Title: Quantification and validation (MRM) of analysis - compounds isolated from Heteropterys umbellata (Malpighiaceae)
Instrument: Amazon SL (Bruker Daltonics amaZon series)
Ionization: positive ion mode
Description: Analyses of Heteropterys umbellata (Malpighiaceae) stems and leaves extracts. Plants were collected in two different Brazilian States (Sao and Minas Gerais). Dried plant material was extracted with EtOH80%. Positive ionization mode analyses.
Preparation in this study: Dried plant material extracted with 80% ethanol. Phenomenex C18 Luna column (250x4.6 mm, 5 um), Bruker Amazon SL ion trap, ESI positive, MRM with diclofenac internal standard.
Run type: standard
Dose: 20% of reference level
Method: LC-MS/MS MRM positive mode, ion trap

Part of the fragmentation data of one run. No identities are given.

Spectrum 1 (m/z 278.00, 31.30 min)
large, >15%: 276.34, 277.88, 278.25
small, <15%: 275.33, 275.99

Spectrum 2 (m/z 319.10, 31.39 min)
large, >15%: 319.17

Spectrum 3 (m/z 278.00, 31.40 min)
large, >15%: 276.07, 277.89, 278.13

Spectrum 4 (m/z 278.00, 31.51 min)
large, >15%: 276.01, 277.85, 278.19

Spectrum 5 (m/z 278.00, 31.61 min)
large, >15%: 276.02, 276.24, 277.84, 278.19

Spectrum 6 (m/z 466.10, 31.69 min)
large, >15%: 463.97, 464.27
small, <15%: 466.02

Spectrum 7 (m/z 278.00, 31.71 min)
large, >15%: 276.20, 278.18

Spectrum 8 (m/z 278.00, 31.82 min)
large, >15%: 276.18, 278.18
small, <15%: 275.65

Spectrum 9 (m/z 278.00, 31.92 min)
large, >15%: 276.01, 276.21, 278.14
small, <15%: 273.68, 275.65

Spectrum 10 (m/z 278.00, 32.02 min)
large, >15%: 275.96, 277.94, 278.17
small, <15%: 273.68, 276.16

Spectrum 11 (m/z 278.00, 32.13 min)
large, >15%: 276.00, 277.93, 278.14
small, <15%: 276.21

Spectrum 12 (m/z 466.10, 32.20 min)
large, >15%: 465.28, 465.99

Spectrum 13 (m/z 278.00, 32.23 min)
large, >15%: 278.13
small, <15%: 276.02, 276.20

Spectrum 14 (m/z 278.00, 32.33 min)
large, >15%: 276.20, 277.99, 278.23
small, <15%: 275.77

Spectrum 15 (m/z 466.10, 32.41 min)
large, >15%: 465.12
small, <15%: 465.77, 466.27

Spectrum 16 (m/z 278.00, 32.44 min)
large, >15%: 275.77, 276.19, 278.00, 278.22

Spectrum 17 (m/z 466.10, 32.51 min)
large, >15%: 465.10, 465.40, 465.77, 466.18

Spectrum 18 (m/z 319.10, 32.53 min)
large, >15%: 319.07

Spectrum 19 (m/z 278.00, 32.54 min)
large, >15%: 276.07, 278.00
small, <15%: 276.27, 278.08

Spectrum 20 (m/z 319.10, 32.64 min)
large, >15%: 319.03
small, <15%: 319.31

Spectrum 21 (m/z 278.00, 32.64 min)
large, >15%: 276.12, 277.97, 278.26

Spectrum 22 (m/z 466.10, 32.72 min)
large, >15%: 464.32, 466.17

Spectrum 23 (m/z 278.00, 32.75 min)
large, >15%: 276.15, 277.93, 278.27

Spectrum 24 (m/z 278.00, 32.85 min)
large, >15%: 275.97, 276.25, 277.96, 278.17

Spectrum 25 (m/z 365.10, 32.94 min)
large, >15%: 365.13, 365.33
small, <15%: 363.15

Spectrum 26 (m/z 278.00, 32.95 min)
large, >15%: 276.00, 276.22, 278.11
small, <15%: 278.25

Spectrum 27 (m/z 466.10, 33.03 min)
large, >15%: 464.31, 466.19

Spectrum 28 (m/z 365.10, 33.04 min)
large, >15%: 363.13, 365.12
small, <15%: 363.49

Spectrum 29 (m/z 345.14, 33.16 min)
large, >15%: 123.21, 137.12, 169.09, 196.96, 199.03, 210.83, 230.95, 270.98, 281.00, 310.15, 326.30, 327.13, 334.95, 345.09
small, <15%: 97.47, 138.32, 146.07, 151.07, 151.82, 153.15, 155.20, 170.07, 176.19, 197.40, 212.85, 214.07, 248.07, 253.70, 254.96, 261.32, 286.06, 299.01, 302.82, 327.51, 328.15, 345.47

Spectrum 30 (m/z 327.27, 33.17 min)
large, >15%: 249.25, 250.94, 267.05, 309.16, 327.20, 327.64
small, <15%: 109.20, 114.19, 123.32, 137.10, 143.28, 147.10, 151.19, 161.07, 163.07, 165.07, 172.82, 178.99, 189.17, 190.07, 195.01, 197.00, 224.07, 226.95, 241.29, 252.94, 263.13, 281.07, 281.80, 291.21, 294.17, 298.07, 306.44, 308.03, 309.68, 324.79
